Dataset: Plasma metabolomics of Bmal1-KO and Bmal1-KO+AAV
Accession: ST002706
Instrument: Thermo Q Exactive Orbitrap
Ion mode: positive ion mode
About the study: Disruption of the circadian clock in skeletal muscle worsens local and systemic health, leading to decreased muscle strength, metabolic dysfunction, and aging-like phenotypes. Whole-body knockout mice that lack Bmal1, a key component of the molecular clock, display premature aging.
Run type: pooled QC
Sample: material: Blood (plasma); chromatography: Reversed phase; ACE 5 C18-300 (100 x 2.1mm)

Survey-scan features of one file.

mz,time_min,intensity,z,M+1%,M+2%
91.028,2.25,2.5e4,-,-,-
90.020,2.25,2.2e4,-,-,-
225.147,2.25,2.1e4,-,-,-
204.985,2.26,4.1e4,-,-,-
194.940,2.26,3.4e4,-,-,-
222.995,2.26,2.5e4,-,-,-
188.978,2.26,2.2e4,-,-,-
75.027,2.26,7.4e4,-,-,-
140.951,2.27,2.3e4,-,-,-
239.161,2.27,6.2e4,-,-,-
217.158,2.27,2.1e4,-,-,-
139.982,2.28,2.2e5,-,-,-
186.980,2.28,1.7e5,-,-,-
171.992,2.28,1.5e5,-,-,-
200.972,2.28,1.5e5,1,11,-
162.967,2.28,1.4e5,-,-,-
163.964,2.28,1.4e5,-,-,-
157.083,2.28,1.3e5,-,-,-
185.982,2.28,9.2e4,-,-,-
148.018,2.28,8.6e4,-,-,-
145.954,2.28,8.3e4,-,-,-
140.961,2.28,8.2e4,-,-,-
151.035,2.28,8.0e4,-,-,-
139.963,2.28,7.3e4,-,-,-
199.987,2.28,6.6e4,-,-,-
223.988,2.28,6.2e4,-,-,-
157.974,2.28,5.5e4,-,-,-
163.075,2.28,5.1e4,-,-,-
173.079,2.28,3.7e4,-,-,-
191.104,2.28,2.9e4,-,-,-
170.973,2.28,2.7e4,-,-,-
193.989,2.28,2.6e4,-,-,-
117.980,2.28,2.6e4,-,-,-
142.962,2.28,2.4e4,-,-,-
195.101,2.28,2.2e4,-,-,-
181.049,2.28,2.1e4,-,-,-
150.014,2.28,3.8e4,-,-,-
174.024,2.28,2.4e4,-,-,-
129.052,2.29,9.4e4,-,-,-
126.955,2.30,2.4e4,-,-,-
146.029,2.30,5.9e4,-,-,-
100.033,2.30,3.5e4,-,-,-
181.085,2.31,2.7e4,-,-,-
137.987,2.31,2.4e4,-,-,-
102.970,2.32,8.5e4,-,-,-
153.955,2.32,7.7e4,-,-,-
146.961,2.32,6.4e4,-,-,-
152.997,2.32,4.8e4,-,-,-
174.984,2.32,4.5e4,-,-,-
181.950,2.32,3.7e4,-,-,-
125.960,2.32,2.8e4,-,-,-
160.972,2.32,2.4e4,-,-,-
231.933,2.33,3.1e4,-,-,-
120.981,2.33,2.4e4,-,-,-
236.938,2.33,4.8e4,-,-,-
99.003,2.34,2.7e4,-,-,-
83.022,2.35,9.1e4,-,-,-
106.992,2.35,7.6e4,-,-,-
86.993,2.35,3.6e4,-,-,-
158.040,2.35,2.7e4,-,-,-
174.976,2.35,2.4e4,-,-,-
125.002,2.35,8.2e4,-,-,-
107.951,2.35,6.3e4,-,-,-
254.948,2.35,3.7e4,-,-,-
159.963,2.35,3.0e4,-,-,-
84.960,2.36,1.2e5,-,-,-
204.966,2.36,5.0e4,-,-,-
176.013,2.36,4.8e4,-,-,-
213.922,2.36,3.9e4,-,-,-
226.953,2.36,3.9e4,-,-,-
180.989,2.36,2.4e4,-,-,-
208.943,2.36,2.2e4,-,-,-
143.996,2.36,1.5e5,-,-,-
130.017,2.36,6.3e4,-,-,-
157.046,2.36,2.7e4,-,-,-
132.998,2.36,2.5e4,-,-,-
156.966,2.37,1.0e5,-,-,-
97.008,2.37,7.6e4,-,-,-
163.940,2.37,6.9e4,-,-,-
114.971,2.37,5.3e4,-,-,-
98.984,2.37,3.9e4,-,-,-
184.969,2.37,3.5e4,-,-,-
75.045,2.37,2.9e4,-,-,-
135.945,2.38,1.5e5,-,-,-
117.935,2.38,4.8e4,-,-,-
154.083,2.38,5.1e4,-,-,-
112.006,2.38,2.4e4,-,-,-
177.014,2.39,3.0e4,-,-,-
257.146,2.39,9.4e4,1,11,-
85.084,2.39,2.2e4,-,-,-
225.010,2.40,3.0e4,-,-,-
78.997,2.40,2.7e4,-,-,-
218.981,2.40,2.3e4,-,-,-
447.117,2.40,2.1e4,-,-,-
133.099,2.40,2.7e4,-,-,-
208.995,2.40,2.4e4,-,-,-
125.132,2.40,2.3e4,-,-,-
108.017,2.40,9.3e4,-,-,-
217.988,2.40,4.7e4,-,-,-
223.974,2.40,3.6e4,-,-,-
